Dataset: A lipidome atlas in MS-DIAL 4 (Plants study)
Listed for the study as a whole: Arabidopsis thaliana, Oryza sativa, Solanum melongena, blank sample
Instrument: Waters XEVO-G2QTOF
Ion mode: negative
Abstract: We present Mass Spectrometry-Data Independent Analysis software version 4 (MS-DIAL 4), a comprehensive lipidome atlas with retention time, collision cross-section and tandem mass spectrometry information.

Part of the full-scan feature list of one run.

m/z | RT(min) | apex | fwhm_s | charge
937.534 | 8.56 | 1.1e3 | 2 | -
671.462 | 8.56 | 1.2e3 | 2 | 1
695.465 | 8.74 | 1.2e3 | 6 | -
176.843 | 8.81 | 1.8e3 | 39 | -
180.839 | 8.82 | 1.3e3 | 23 | -
695.466 | 8.88 | 1.1e3 | 10 | -
938.538 | 9.20 | 8.5e2 | 1 | 1
695.475 | 9.43 | 9.0e2 | 3 | -
695.463 | 9.44 | 1.1e3 | 4 | -
671.466 | 9.46 | 1.2e3 | 15 | -
695.477 | 9.52 | 8.6e2 | 2 | -
180.840 | 9.60 | 1.2e3 | 36 | -
695.466 | 9.67 | 1.0e3 | 9 | -
937.533 | 9.68 | 1.1e3 | 1 | 1
937.534 | 9.78 | 8.6e2 | 2 | 1
180.840 | 9.81 | 9.3e2 | 3 | -
1002.836 | 9.83 | 8.9e2 | 7 | -
1003.845 | 9.84 | 9.0e2 | 7 | -
937.523 | 9.87 | 8.4e2 | 1 | -
180.841 | 9.92 | 1.2e3 | 7 | -
937.529 | 10.04 | 1.0e3 | 2 | -
671.464 | 10.05 | 1.4e3 | 13 | -
695.465 | 10.10 | 1.5e3 | 12 | -
937.532 | 10.11 | 2.9e3 | 2 | 1
951.521 | 10.11 | 1.8e3 | 2 | -
952.510 | 10.11 | 1.1e3 | 3 | -
819.527 | 10.11 | 9.7e2 | 3 | -
937.526 | 10.28 | 1.2e3 | 4 | -
669.451 | 10.29 | 8.3e2 | 7 | -
695.464 | 10.30 | 1.1e3 | 13 | -
180.840 | 10.32 | 1.3e3 | 34 | -
937.532 | 10.37 | 8.3e2 | 4 | -
671.467 | 10.60 | 9.4e2 | 14 | -
176.844 | 10.62 | 1.8e3 | 115 | -
937.536 | 10.66 | 9.2e2 | 3 | 1
180.838 | 10.73 | 9.7e2 | 6 | -
938.536 | 10.76 | 1.3e3 | 3 | 1
951.515 | 10.76 | 1.0e3 | 2 | 1
937.538 | 10.76 | 1.2e3 | 2 | -
180.841 | 10.78 | 1.2e3 | 4 | -
937.539 | 10.99 | 8.3e2 | 2 | 1
671.467 | 11.00 | 1.1e3 | 6 | -
695.469 | 11.12 | 9.2e2 | 6 | -
180.839 | 11.26 | 1.1e3 | 3 | -
671.460 | 11.26 | 1.1e3 | 2 | -
671.466 | 11.28 | 8.6e2 | 8 | -
180.840 | 11.47 | 1.4e3 | 9 | -
695.469 | 11.51 | 1.0e3 | 8 | -
695.473 | 11.60 | 9.0e2 | 2 | -
671.467 | 11.68 | 9.2e2 | 2 | -
671.475 | 11.98 | 8.6e2 | 2 | -
180.840 | 12.06 | 1.4e3 | 12 | -
671.468 | 12.25 | 8.4e2 | 8 | -
180.843 | 12.30 | 1.1e3 | 3 | -
671.465 | 12.39 | 8.4e2 | 12 | -
180.840 | 12.48 | 1.1e3 | 20 | -
180.838 | 12.65 | 1.2e3 | 2 | -
180.840 | 12.70 | 1.3e3 | 4 | -
671.466 | 12.81 | 1.0e3 | 14 | -
695.465 | 12.89 | 1.2e3 | 2 | -
180.840 | 12.95 | 1.5e3 | 39 | -
174.956 | 13.05 | 1.4e3 | 13 | -
178.842 | 13.12 | 3.2e3 | 90 | -
174.956 | 13.17 | 1.1e3 | 2 | -
256.956 | 13.29 | 8.8e2 | 3 | -
256.954 | 13.46 | 8.3e2 | 4 | -
206.974 | 13.62 | 8.9e2 | 5 | -
180.839 | 13.76 | 1.3e3 | 32 | -
178.977 | 13.82 | 8.8e2 | 4 | -
219.844 | 13.96 | 9.2e2 | 22 | -
210.948 | 14.01 | 8.5e2 | 3 | -
206.972 | 14.07 | 8.5e2 | 17 | -
256.954 | 14.12 | 8.5e2 | 2 | -
178.975 | 14.21 | 8.9e2 | 2 | -
219.844 | 14.24 | 1.2e3 | 8 | -
180.838 | 14.38 | 1.1e3 | 4 | -
180.838 | 14.42 | 1.1e3 | 2 | -
206.974 | 14.45 | 9.0e2 | 4 | -
